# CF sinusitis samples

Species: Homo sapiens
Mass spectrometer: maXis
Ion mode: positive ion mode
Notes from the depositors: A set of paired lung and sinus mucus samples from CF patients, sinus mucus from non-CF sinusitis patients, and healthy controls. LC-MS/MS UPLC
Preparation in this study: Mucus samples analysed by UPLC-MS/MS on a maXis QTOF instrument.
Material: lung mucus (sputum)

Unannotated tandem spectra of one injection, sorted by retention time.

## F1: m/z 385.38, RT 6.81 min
main peaks: [324.33	325.33]
other peaks: [160.55	211.16	260.92	265.56	279.93	312.08	319.38	352.88]

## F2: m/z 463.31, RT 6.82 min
main peaks: [463.30]
other peaks: [224.89	233.07	240.92	325.10	352.88	379.16	396.53	404.86	443.31]

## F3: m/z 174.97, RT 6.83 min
main peaks: [101.95	116.93	124.98	125.94	129.03	137.50	140.95	153.95	154.95	174.97]

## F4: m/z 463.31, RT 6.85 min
main peaks: [216.46	327.01	334.87	343.32	392.88	402.98	463.30]
other peaks: [383.38	392.36	417.21]

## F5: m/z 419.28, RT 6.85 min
main peaks: [129.05	134.09	142.06	300.88	307.87	315.57	324.89	327.14	330.86	419.28]

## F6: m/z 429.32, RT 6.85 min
main peaks: [429.32]
other peaks: [174.15	238.87	252.92	268.99	294.89	312.91	345.21	350.87	378.85]

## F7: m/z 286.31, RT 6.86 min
main peaks: [132.91	180.91	184.08	186.91	197.90	216.92	223.94	225.46	269.93	280.95]

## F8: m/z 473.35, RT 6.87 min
main peaks: [473.35]
other peaks: [186.04	280.90	290.92	310.91	336.86	351.14	369.18	372.85	397.82]

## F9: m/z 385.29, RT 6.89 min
main peaks: [225.89	264.90	268.11	284.35	291.13	333.41	338.88	385.29]
other peaks: [259.89	279.52]

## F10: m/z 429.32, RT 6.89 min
main peaks: [156.15	285.85	289.40	324.33	354.86	358.89	365.14	389.84	392.05	429.32]

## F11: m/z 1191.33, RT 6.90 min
main peaks: [270.32]
other peaks: [105.11	271.32	272.33	922.02	922.78	923.03	923.09	1051.29	1054.10]

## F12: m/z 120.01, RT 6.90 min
main peaks: [103.05	106.06	107.07]
other peaks: [95.89]

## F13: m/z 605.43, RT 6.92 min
main peaks: [322.88	334.25	386.18	515.84	605.42]
other peaks: [104.11	311.19	448.82	477.24	525.11]

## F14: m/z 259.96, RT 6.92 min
main peaks: [198.92	200.93	216.94	218.94	230.93	234.95	236.95	239.94	252.96	253.96]

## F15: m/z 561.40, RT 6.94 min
main peaks: [290.89	368.97	396.01	413.86	440.87	452.00	458.78	498.49	507.80	561.40]

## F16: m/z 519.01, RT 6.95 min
main peaks: [507.50	517.37]
other peaks: [146.00	326.18	382.86	433.21	434.86	441.32	451.48	498.49]

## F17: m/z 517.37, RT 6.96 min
main peaks: [423.49	462.87	517.37]
other peaks: [246.94	286.08	309.20	337.17	410.33	442.87	465.23]

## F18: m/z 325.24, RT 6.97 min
main peaks: [90.07	186.22	226.91	246.88	254.43	267.91	271.57	291.39	291.90	300.42]

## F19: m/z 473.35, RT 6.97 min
main peaks: [473.35]
other peaks: [136.05	221.15	301.84	307.86	337.38	370.05	405.18	426.84	450.78]

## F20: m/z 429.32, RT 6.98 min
main peaks: [146.02	284.88	295.39	295.90	316.87	322.90	327.94	361.90	429.18	429.32]

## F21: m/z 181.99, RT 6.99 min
main peaks: [106.96	122.95	125.11	133.98	134.94	135.96	142.46	158.97	163.96	176.98]

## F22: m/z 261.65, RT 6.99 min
main peaks: [133.10	143.46	200.93	201.96	218.94	223.92	236.95	239.93	244.92	254.96]

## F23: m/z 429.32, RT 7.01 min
main peaks: [310.88	311.30	329.40	334.56	368.86	376.88	429.32]
other peaks: [315.40	346.85	378.08]

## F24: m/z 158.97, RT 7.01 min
main peaks: [101.95	116.93	122.95	133.02	134.94	139.94	146.09	152.95	156.97	157.09]

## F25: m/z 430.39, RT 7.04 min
main peaks: [137.06	252.74	266.90	292.90	295.35	311.29	321.21	346.59	397.35	415.19]

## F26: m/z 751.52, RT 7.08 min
main peaks: [129.05	172.08	220.13	538.83	586.74	615.92	616.24	624.75	630.73	751.52]

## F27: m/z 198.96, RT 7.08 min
main peaks: [122.95	138.95	140.96	156.96	168.97	174.97	176.98]
other peaks: [116.98	120.96	150.96]

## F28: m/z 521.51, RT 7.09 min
main peaks: [129.10	135.01	282.08	298.92	313.25	316.16	413.27	451.49	452.00	481.27]

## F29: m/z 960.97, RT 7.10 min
main peaks: [133.08	295.23	708.68	740.65	752.64	756.11	793.18	800.66	816.14	895.35]

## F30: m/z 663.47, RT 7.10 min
main peaks: [663.47]
other peaks: [361.27	411.83	415.20	459.86	462.85	472.30	483.80	493.07	507.01]

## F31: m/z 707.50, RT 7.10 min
main peaks: [707.50]
other peaks: [264.28	419.83	429.21	442.30	548.82	576.76	600.51	600.73	640.78]

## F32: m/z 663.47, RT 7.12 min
main peaks: [663.47]
other peaks: [104.11	177.11	244.08	319.87	478.87	500.28	507.28	538.72	648.79]

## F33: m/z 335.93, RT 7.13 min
main peaks: [134.95	229.06	239.94	258.88	261.82	289.17	294.90	301.84	312.91	329.90]

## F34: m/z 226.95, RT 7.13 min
main peaks: [75.21	101.95	119.96	134.94	159.05	170.97	171.02	173.93	174.43	189.05]

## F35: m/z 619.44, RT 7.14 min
main peaks: [619.44]
other peaks: [288.92	347.23	483.32	484.93	526.80	527.19	545.24	557.39	617.82]

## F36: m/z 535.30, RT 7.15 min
main peaks: [120.08	176.99	195.01	262.93	269.04	341.32	342.31	377.49	532.40	535.30]

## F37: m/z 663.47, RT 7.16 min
main peaks: [249.16	444.16	487.12	521.85	522.87	547.15	547.35	564.80	566.75	663.47]

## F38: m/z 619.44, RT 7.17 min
main peaks: [256.98	263.02	290.21	362.89	441.85	444.84	469.80	499.21	540.00	619.45]

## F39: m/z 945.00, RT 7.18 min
main peaks: [361.29	381.30	807.14	819.10	824.14	849.66	879.64	881.13	944.99	945.04]

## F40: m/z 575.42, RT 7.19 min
main peaks: [575.42]
other peaks: [304.90	374.84	418.85	450.81	465.25	469.68	478.88	495.78	513.92]

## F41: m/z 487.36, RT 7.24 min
main peaks: [487.36]
other peaks: [90.97	257.86	280.17	294.91	370.87	383.15	387.84	421.18	487.27]

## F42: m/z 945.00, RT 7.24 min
main peaks: [169.06	434.86	564.28	733.36	734.57	819.55	819.60	832.59	838.71	945.00]

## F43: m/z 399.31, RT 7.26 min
main peaks: [399.31]
other peaks: [119.08	270.92	274.85	314.88	321.90	336.88	358.25	393.03	399.40]

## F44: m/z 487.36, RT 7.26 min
main peaks: [487.36]
other peaks: [122.06	206.05	269.22	276.90	294.91	304.82	330.93	379.94	484.83]

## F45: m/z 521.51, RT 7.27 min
main peaks: [139.01	166.09	371.16	403.89	404.49	406.83	442.48	451.49	498.50	519.28]

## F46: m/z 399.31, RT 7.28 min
main peaks: [399.31]
other peaks: [111.51	131.05	142.03	197.08	217.11	269.92	317.19	327.88	340.63]

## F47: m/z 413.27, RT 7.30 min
main peaks: [273.11	310.87	319.39	321.22	348.85	354.90	368.89	370.89	380.84	391.09]

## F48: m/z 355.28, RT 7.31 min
main peaks: [222.91	242.90	271.19	290.90	292.90	297.93	298.35	312.92	314.92	355.28]

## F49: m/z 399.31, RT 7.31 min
main peaks: [135.01	236.98	274.84	282.91	285.08	300.93	317.20	320.90	399.27	399.31]

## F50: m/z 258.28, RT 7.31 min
main peaks: [146.92	174.94	182.94	198.92	200.93	215.10	217.92	234.94	236.95	252.94]

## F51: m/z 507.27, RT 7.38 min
main peaks: [507.27]
other peaks: [159.03	290.61	324.92	325.98	334.86	348.97	350.91	352.86	374.85]

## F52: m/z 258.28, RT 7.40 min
main peaks: [175.06	189.05	198.92	200.93	201.45	218.94	235.95	236.95	252.95	254.96]

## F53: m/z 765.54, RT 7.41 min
main peaks: [174.05	184.08	295.13	435.32	624.78	646.79	681.70	709.51	728.74	765.54]

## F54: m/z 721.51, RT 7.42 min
main peaks: [184.08	522.86	721.51]
other peaks: [317.19	464.36	519.76	560.78	563.80	646.83	719.76]

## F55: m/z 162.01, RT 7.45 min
main peaks: [104.01	115.97	133.98	134.94	135.11	142.99	145.07	146.09	146.11	160.11]

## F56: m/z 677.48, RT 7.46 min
main peaks: [184.08	677.48]
other peaks: [107.97	204.09	300.91	377.23	535.79	617.73	635.32	677.30]

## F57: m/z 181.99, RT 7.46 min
main peaks: [101.95	116.94	122.95	123.95	133.98	134.94	140.96	142.99	158.97	176.98]

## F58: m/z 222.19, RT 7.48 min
main peaks: [134.94	140.96	146.94	152.95	158.97	162.93	176.98	179.07	200.00	214.91]

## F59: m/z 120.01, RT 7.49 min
main peaks: [105.08	106.06	118.07]
other peaks: [116.93	119.94]

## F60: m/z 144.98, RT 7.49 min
main peaks: [88.96	107.96	115.06	116.94	121.97	124.02	133.98	134.94	143.27	143.42]

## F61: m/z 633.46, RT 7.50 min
main peaks: [633.46]
other peaks: [226.95	245.14	383.15	420.86	454.80	550.85	592.42	593.14	597.75]

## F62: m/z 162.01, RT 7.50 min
main peaks: [97.96	106.96	107.08	118.06	124.97	134.10	135.11	136.10	138.96	146.09]

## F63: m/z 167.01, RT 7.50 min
main peaks: [107.48	120.08	121.46	125.01	125.99	131.96	136.95	142.05	142.98	165.15]

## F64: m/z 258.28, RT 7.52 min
main peaks: [131.05	138.58	175.07	182.98	198.92	199.99	200.93	216.93	218.94	236.95]

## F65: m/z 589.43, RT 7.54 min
main peaks: [589.43]
other peaks: [172.11	192.11	345.12	373.24	386.86	406.56	476.83	500.20	527.51]

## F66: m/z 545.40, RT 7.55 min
main peaks: [545.41]
other peaks: [214.08	360.45	380.66	382.80	386.99	424.46	426.83	446.31	451.98]

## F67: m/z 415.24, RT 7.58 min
main peaks: [241.43	256.88	262.92	274.85	295.20	296.20	313.20	331.22	332.23	413.33]

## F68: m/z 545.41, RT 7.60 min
main peaks: [90.99	244.99	342.84	358.46	372.27	395.99	415.37	498.49	499.01	545.41]

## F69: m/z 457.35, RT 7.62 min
main peaks: [457.35]
other peaks: [125.00	224.90	267.13	313.20	314.21	332.22	389.37	394.83	427.24]

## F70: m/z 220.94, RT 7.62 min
main peaks: [116.93	134.94	140.96	143.93	158.97	159.95	170.97	171.47	176.99	209.01]

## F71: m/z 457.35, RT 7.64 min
main peaks: [295.20	313.21	331.22	457.35]
other peaks: [296.20	297.20	314.21	332.22	339.23	341.23]

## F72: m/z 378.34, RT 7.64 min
main peaks: [121.04	131.00	258.89	276.89	279.22	290.90	294.91	295.19	311.20	336.87]

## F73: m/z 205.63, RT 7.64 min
main peaks: [100.99	112.01	112.99	125.99	131.00	134.10	149.01	167.03	168.96	174.43]

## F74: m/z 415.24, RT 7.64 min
main peaks: [295.20	313.21	331.22	413.33]
other peaks: [137.02	149.01	296.20	314.21	332.22	333.22]

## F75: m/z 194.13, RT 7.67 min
main peaks: [95.09	98.97	110.01	112.99	130.97	131.00	149.02	192.18]
other peaks: [132.38	161.95]

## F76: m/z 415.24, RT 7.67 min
main peaks: [295.20	313.21	314.21	331.22	413.32]
other peaks: [112.99	296.20	332.22	335.22	415.33]

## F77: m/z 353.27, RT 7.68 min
main peaks: [103.02	112.03	112.53	131.01	149.01	184.08	296.20	313.21	314.21	331.23]

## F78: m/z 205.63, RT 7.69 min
main peaks: [112.99	131.00	149.01]
other peaks: [119.00	125.99	136.01	160.10	179.03	180.98	183.64]

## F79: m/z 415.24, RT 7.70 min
main peaks: [295.20	313.21	331.22	332.22]
other peaks: [261.15	296.20	297.20	314.21	349.21	413.32]

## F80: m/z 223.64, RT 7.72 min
main peaks: [101.95	109.10	118.94	131.00	149.01	158.97	188.00	198.12	198.96	206.45]

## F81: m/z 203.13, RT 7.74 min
main peaks: [96.99	101.95	131.00	154.47	158.93	160.97	173.12	184.95	189.14	191.01]

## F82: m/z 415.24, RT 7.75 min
main peaks: [118.92	138.53	162.95	214.93	226.02	237.12	270.89	326.17	355.25	413.33]

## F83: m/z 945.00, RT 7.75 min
main peaks: [280.27	337.22	454.84	680.25	688.78	727.18	809.86	887.64	893.11	945.02]

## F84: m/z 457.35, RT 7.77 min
main peaks: [457.35]
other peaks: [50.81	229.02	295.19	302.96	329.24	330.86	344.21	354.89	457.31]

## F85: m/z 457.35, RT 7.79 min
main peaks: [172.95	242.45	249.16	269.93	339.23	379.06	400.84	433.13	455.30	457.35]

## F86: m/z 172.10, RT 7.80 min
main peaks: [115.97	116.94	132.00	134.94	136.58	142.98	152.95	156.96	158.50	165.02]

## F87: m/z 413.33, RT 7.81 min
main peaks: [105.06	150.13	256.89	262.12	273.01	297.06	304.13	381.77	413.32	413.33]

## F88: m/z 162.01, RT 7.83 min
main peaks: [101.95	121.09	131.06	131.08	133.98	134.10	135.11	139.97	149.13	153.02]

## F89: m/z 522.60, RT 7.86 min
main peaks: [522.60]
other peaks: [150.97	214.91	220.93	322.87	325.27	338.62	339.47	356.85	522.37]

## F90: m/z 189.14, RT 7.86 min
main peaks: [127.95	130.96	135.97	149.12	154.96	161.13	163.97	167.04	184.97	189.14]

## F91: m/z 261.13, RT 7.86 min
main peaks: [163.14	175.07	175.43	200.93	208.93	218.94	221.93	224.89	236.95	256.97]

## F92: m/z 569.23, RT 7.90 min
main peaks: [569.23]
other peaks: [119.09	162.95	219.02	232.09	258.55	322.89	422.74	451.50	453.35]

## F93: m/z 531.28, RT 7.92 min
main peaks: [119.09	120.09	262.93]
other peaks: [104.06	106.07	133.07	253.18	279.13	395.99	529.32]

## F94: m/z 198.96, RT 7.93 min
main peaks: [120.92	123.95	138.95	140.96	153.96	156.96	158.97	159.98	174.97	176.99]

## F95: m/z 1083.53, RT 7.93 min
main peaks: [553.26	554.26]
other peaks: [225.11	555.23	790.36	860.75	936.14	950.10	950.61	951.10]

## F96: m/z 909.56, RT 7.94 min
main peaks: [144.07	259.17	431.91	553.26	554.26	555.29	556.27	636.78	760.36	784.77]

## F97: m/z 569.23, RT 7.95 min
main peaks: [226.95	569.24]
other peaks: [112.10	140.96	141.12	158.96	227.96	306.12	463.18	524.83]

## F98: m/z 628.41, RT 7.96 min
main peaks: [158.96	288.92	297.15	428.25	513.80	528.77	550.75	553.80	581.25	609.26]

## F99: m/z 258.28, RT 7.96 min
main peaks: [157.01	169.95	182.93	185.91	200.92	216.93	218.94	234.94	236.95	258.13]

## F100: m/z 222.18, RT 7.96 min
main peaks: [101.95	116.00	135.94	140.96	161.00	169.62	176.98	199.06	200.95	216.97]

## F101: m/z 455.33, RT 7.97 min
main peaks: [455.33]
other peaks: [163.02	240.07	254.11	262.16	268.26	295.19	316.86	429.14	451.22]

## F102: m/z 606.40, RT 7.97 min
main peaks: [133.09	169.09	422.30	422.88	476.85	488.24	490.91	508.85	509.79	606.40]

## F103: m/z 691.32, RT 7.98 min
main peaks: [179.07	184.07	185.08	394.19	399.16	517.39	587.21	596.86	612.74	691.34]

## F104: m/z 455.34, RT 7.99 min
main peaks: [455.34]
other peaks: [184.08	259.14	262.26	281.17	295.21	298.88	320.90	343.19	394.80]

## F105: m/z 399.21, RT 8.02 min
main peaks: [91.05	105.07	147.12	162.95	255.03	255.87	299.23	304.89	339.24	349.36]

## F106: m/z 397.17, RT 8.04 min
main peaks: [147.12	189.17	232.93	294.91	338.64	356.89	365.15	365.66	367.71	372.15]

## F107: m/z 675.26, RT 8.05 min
main peaks: [327.15	470.28	581.24	582.24	637.31	638.31	675.27]
other peaks: [264.93	270.98	464.83]

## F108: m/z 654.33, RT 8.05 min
main peaks: [127.10	178.02	267.08	419.81	452.83	540.17	581.24	582.24	582.29	637.30]

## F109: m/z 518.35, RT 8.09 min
main peaks: [133.09	327.15	416.19	454.82	457.78	461.84	490.11	515.38	516.39	518.34]

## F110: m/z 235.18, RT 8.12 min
main peaks: [173.92	176.98	192.94	193.90	198.92	234.96]

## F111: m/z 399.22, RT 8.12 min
main peaks: [147.12	158.96	194.95	269.15	274.89	314.92	321.24	322.21	384.08	399.21]

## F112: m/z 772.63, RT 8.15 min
main peaks: [184.07	269.82	659.29	704.18]
other peaks: [99.08	227.10	363.94	477.46	577.74	664.32]

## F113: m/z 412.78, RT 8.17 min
main peaks: [123.04	166.54	295.14	295.20	319.20	330.92	332.24	337.21	339.22	340.24]

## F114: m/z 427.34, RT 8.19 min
main peaks: [220.94	226.27	254.64	313.21	314.86	331.21	332.22	382.85	410.35	427.35]

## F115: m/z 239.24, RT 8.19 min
main peaks: [97.99	109.10	116.94	134.94	152.95	184.95	199.13	210.92	223.14	224.13]

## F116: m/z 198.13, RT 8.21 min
main peaks: [97.99	126.09	135.97	138.95	140.06	156.96	162.96	174.97	176.98	181.99]

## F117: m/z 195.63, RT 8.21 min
main peaks: [97.99	137.05	138.95	155.14	156.96	174.97	194.07]
other peaks: [140.19]

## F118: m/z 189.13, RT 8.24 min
main peaks: [99.99	134.10	136.94	146.03	149.12	150.12	170.96	189.14]
other peaks: [172.97	187.13]
